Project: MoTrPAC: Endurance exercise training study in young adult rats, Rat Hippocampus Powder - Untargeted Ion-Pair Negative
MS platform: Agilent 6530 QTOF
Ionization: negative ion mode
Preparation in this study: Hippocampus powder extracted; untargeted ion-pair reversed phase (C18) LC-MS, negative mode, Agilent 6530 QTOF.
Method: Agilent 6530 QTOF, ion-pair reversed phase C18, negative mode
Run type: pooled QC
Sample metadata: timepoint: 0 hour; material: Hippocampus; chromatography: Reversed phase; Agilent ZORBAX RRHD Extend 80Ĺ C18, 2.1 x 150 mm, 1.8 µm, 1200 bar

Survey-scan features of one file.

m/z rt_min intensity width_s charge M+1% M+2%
100.934 8.45 6.1e2 8 - - -
116.929 8.46 1.0e3 21 - - -
984.997 8.46 7.9e2 53 - - -
1051.947 8.50 1.2e3 28 1 32 -
132.923 8.50 1.2e3 16 - - -
985.998 8.50 9.1e2 14 - - -
1076.991 8.50 7.1e2 11 - - -
526.027 8.51 2.1e3 9 - - -
1164.103 8.51 2.0e3 7 1 32 -
600.989 8.51 1.3e3 14 - - -
617.022 8.51 1.1e3 11 - - -
835.058 8.51 1.1e3 9 - - -
611.007 8.51 1.0e3 10 - - -
1076.178 8.51 9.1e2 7 - - -
731.074 8.51 7.8e2 6 - - -
813.072 8.53 2.3e3 9 - - -
587.149 8.53 2.2e3 4 - - -
1185.085 8.53 2.0e3 8 1 40 -
444.027 8.53 2.0e3 8 - - -
1100.115 8.53 1.9e3 6 1 63 -
730.120 8.53 1.8e3 7 - - -
816.042 8.53 1.8e3 8 1 40 -
793.043 8.53 1.8e3 6 - - -
608.031 8.53 1.7e3 10 - - -
1122.094 8.53 1.3e3 6 - - -
797.102 8.53 1.2e3 9 - - -
690.031 8.53 1.2e3 10 - - -
773.056 8.53 9.0e2 8 - - -
1128.110 8.53 8.2e2 9 - - -
1142.102 8.53 8.0e2 5 - - -
1160.132 8.53 8.0e2 7 - - -
771.021 8.53 7.9e2 9 - - -
361.074 8.53 7.4e2 9 - - -
907.038 8.53 6.7e2 7 - - -
538.996 8.53 6.2e2 8 - - -
670.094 8.53 6.0e2 7 - - -
1106.127 8.55 2.3e3 7 1 40 -
791.087 8.55 2.2e3 8 1 30 -
409.053 8.55 2.1e3 8 - - -
1118.083 8.55 1.9e3 6 1 37 43
970.033 8.55 1.9e3 11 1 39 -
1184.073 8.55 1.7e3 7 - - -
1099.162 8.55 1.7e3 6 - - -
504.046 8.55 1.6e3 8 - - -
1096.103 8.55 1.6e3 6 1 43 76
819.083 8.55 1.6e3 9 1 47 -
822.061 8.55 1.5e3 9 - - -
614.047 8.55 1.3e3 7 - - -
1084.648 8.55 1.2e3 5 - - -
921.988 8.55 1.1e3 6 1 57 -
1191.103 8.55 9.6e2 8 1 76 -
899.620 8.55 9.4e2 6 - - -
461.996 8.55 9.4e2 8 - - -
1073.655 8.55 9.3e2 6 2 68 -
815.086 8.55 8.0e2 8 - - -
917.057 8.55 7.3e2 11 - - -
1054.201 8.55 7.1e2 6 - - -
695.980 8.55 6.2e2 9 - - -
529.003 8.56 1.7e3 8 - - -
453.015 8.56 1.5e3 7 - - -
707.136 8.56 1.4e3 7 - - -
1062.664 8.56 1.4e3 4 - - -
815.024 8.56 1.3e3 7 - - -
1096.287 8.56 1.1e3 14 1 49 -
920.032 8.56 1.0e3 12 1 48 -
749.037 8.56 9.8e2 10 - - -
447.987 8.56 8.5e2 4 - - -
837.004 8.56 8.2e2 10 - - -
1184.128 8.56 7.7e2 6 - - -
1081.134 8.56 7.3e2 7 - - -
583.226 8.56 7.2e2 5 - - -
1037.931 8.56 7.2e2 16 - - -
507.019 8.56 7.2e2 8 - - -
838.020 8.56 7.0e2 13 - - -
696.050 8.56 6.2e2 10 - - -
879.038 8.58 1.5e3 10 - - -
901.020 8.58 9.2e2 8 - - -
884.284 8.58 8.5e2 12 - - -
926.334 8.58 7.2e2 7 1 79 -
1070.976 8.58 6.6e2 13 - - -
1161.967 8.58 6.5e2 9 - - -
1011.310 8.60 2.2e3 15 1 53 -
368.038 8.60 9.9e2 7 - - -
802.081 8.60 9.8e2 10 - - -
537.992 8.60 9.4e2 10 - - -
1182.118 8.60 9.4e2 7 - - -
1055.010 8.60 9.3e2 10 - - -
814.076 8.60 7.4e2 11 - - -
511.063 8.60 7.2e2 10 - - -
685.964 8.61 1.1e3 19 - - -
964.014 8.61 8.5e2 13 - - -
161.914 8.61 7.3e2 17 - - -
770.940 8.63 8.0e2 12 - - -
422.998 8.70 7.7e2 24 - - -
507.975 8.73 6.6e2 9 - - -
505.006 8.80 7.5e2 6 - - -
755.202 8.83 1.2e3 9 1 62 -
401.898 8.85 7.5e2 20 - - -
628.986 8.85 7.0e2 10 - - -
955.969 8.86 6.4e2 24 - - -
